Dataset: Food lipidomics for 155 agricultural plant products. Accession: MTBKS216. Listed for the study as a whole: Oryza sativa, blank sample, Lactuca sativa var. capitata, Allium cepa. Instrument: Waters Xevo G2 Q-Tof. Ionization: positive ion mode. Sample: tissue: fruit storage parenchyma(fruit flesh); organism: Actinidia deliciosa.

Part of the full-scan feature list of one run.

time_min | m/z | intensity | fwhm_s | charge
0.13 | 171.151 | 1.1e3 | 2 | -
0.23 | 365.104 | 2.5e4 | 5 | 1
0.25 | 203.053 | 6.9e4 | 5 | -
0.25 | 381.077 | 2.1e4 | 5 | -
0.25 | 160.077 | 2.9e3 | 7 | -
0.27 | 219.028 | 1.5e4 | 5 | -
0.27 | 127.040 | 1.2e4 | 6 | 1
0.27 | 144.082 | 1.2e4 | 5 | 1
0.27 | 145.051 | 1.0e4 | 7 | -
0.27 | 180.087 | 9.7e3 | 6 | 1
0.27 | 163.062 | 3.4e3 | 7 | -
0.27 | 198.099 | 3.0e3 | 5 | -
0.27 | 118.087 | 2.6e3 | 6 | -
0.27 | 325.114 | 1.9e3 | 7 | -
0.27 | 193.072 | 1.6e3 | 5 | -
0.27 | 129.055 | 1.2e3 | 6 | -
0.27 | 205.058 | 1.1e3 | 5 | -
0.31 | 175.120 | 3.1e3 | 5 | -
0.31 | 188.069 | 2.4e3 | 4 | -
0.31 | 147.078 | 2.2e3 | 8 | -
0.31 | 166.089 | 1.6e3 | 5 | -
0.31 | 132.102 | 1.4e3 | 6 | -
0.31 | 352.157 | 1.4e3 | 6 | -
0.31 | 161.108 | 1.4e3 | 6 | -
0.34 | 215.016 | 6.4e3 | 4 | 1
0.34 | 148.060 | 1.9e3 | 3 | -
0.34 | 291.131 | 1.1e3 | 4 | -
0.34 | 291.134 | 1.3e3 | 5 | -
0.38 | 175.025 | 1.0e3 | 5 | -
0.39 | 147.029 | 1.8e3 | 13 | -
0.42 | 129.018 | 1.5e3 | 11 | -
0.43 | 193.035 | 1.4e3 | 6 | -
0.44 | 197.003 | 1.2e3 | 5 | -
0.54 | 255.158 | 1.4e3 | 8 | 1
0.61 | 215.016 | 2.1e3 | 20 | -
0.63 | 269.201 | 2.1e3 | 7 | 1
0.76 | 188.954 | 1.1e3 | 2 | -
1.03 | 221.117 | 2.0e3 | 7 | 1
1.06 | 294.207 | 1.5e3 | 6 | -
1.21 | 215.015 | 1.4e3 | 3 | -
1.27 | 171.146 | 1.1e3 | 2 | -
1.28 | 316.283 | 1.1e3 | 3 | -
1.29 | 279.159 | 1.4e3 | 5 | -
1.30 | 149.023 | 4.1e3 | 6 | -
1.31 | 316.281 | 1.2e3 | 3 | -
1.32 | 316.286 | 1.0e3 | 3 | -
1.38 | 215.017 | 1.6e3 | 9 | -
1.47 | 215.015 | 1.5e3 | 4 | -
1.57 | 299.164 | 2.0e3 | 4 | -
1.57 | 137.133 | 1.1e3 | 5 | -
1.58 | 163.039 | 6.2e3 | 4 | -
1.63 | 215.016 | 1.9e3 | 12 | 1
1.77 | 215.016 | 1.7e3 | 7 | -
1.81 | 545.353 | 1.4e3 | 3 | -
1.81 | 487.296 | 5.8e3 | 3 | 1
1.81 | 546.365 | 2.2e3 | 3 | -
1.82 | 504.323 | 9.6e3 | 4 | 1
1.82 | 532.351 | 1.3e3 | 4 | -
1.82 | 518.339 | 1.9e3 | 5 | -
1.88 | 215.016 | 1.6e3 | 8 | -
2.02 | 215.017 | 1.9e3 | 10 | -
2.17 | 566.380 | 1.7e5 | 5 | 1
2.19 | 184.074 | 1.1e3 | 5 | -
2.30 | 315.252 | 3.1e4 | 4 | 1
2.30 | 241.180 | 2.9e3 | 4 | -
2.32 | 301.239 | 1.8e3 | 5 | -
2.38 | 256.264 | 3.2e3 | 3 | -
2.45 | 215.017 | 1.9e3 | 15 | -
2.48 | 190.959 | 1.0e3 | 2 | -
2.51 | 282.277 | 2.3e3 | 3 | -
2.51 | 600.416 | 4.6e3 | 3 | -
2.57 | 282.281 | 1.4e3 | 3 | -
2.58 | 566.375 | 1.2e3 | 1 | -
2.59 | 601.419 | 1.8e3 | 3 | -
2.61 | 594.410 | 1.1e3 | 1 | -
2.65 | 566.388 | 1.1e3 | 4 | -
2.66 | 282.221 | 1.4e3 | 3 | -
2.71 | 228.195 | 1.8e3 | 3 | 1
2.81 | 215.017 | 1.9e3 | 30 | -
2.83 | 171.150 | 1.2e3 | 2 | -
2.85 | 228.196 | 1.4e3 | 3 | -
2.86 | 284.292 | 2.6e3 | 2 | -
2.86 | 284.296 | 2.5e3 | 4 | 1
2.93 | 601.424 | 2.0e3 | 4 | 1
2.93 | 600.418 | 2.6e3 | 4 | -
2.95 | 190.957 | 1.1e3 | 3 | -
2.96 | 188.960 | 1.1e3 | 2 | -
3.10 | 571.482 | 2.1e3 | 3 | -
3.11 | 601.421 | 1.6e3 | 4 | -
3.12 | 391.284 | 2.3e4 | 7 | 1
3.12 | 149.023 | 7.2e3 | 6 | 1
3.12 | 167.034 | 3.8e3 | 7 | 1
3.12 | 450.354 | 2.2e3 | 4 | -
3.12 | 600.414 | 2.2e3 | 5 | -
3.12 | 413.266 | 1.2e3 | 8 | -
3.14 | 279.159 | 2.9e3 | 8 | 1
3.17 | 371.318 | 2.5e3 | 5 | 1
3.18 | 371.314 | 2.5e3 | 5 | 1
3.22 | 525.446 | 1.2e3 | 3 | -
3.23 | 856.515 | 1.3e3 | 2 | -
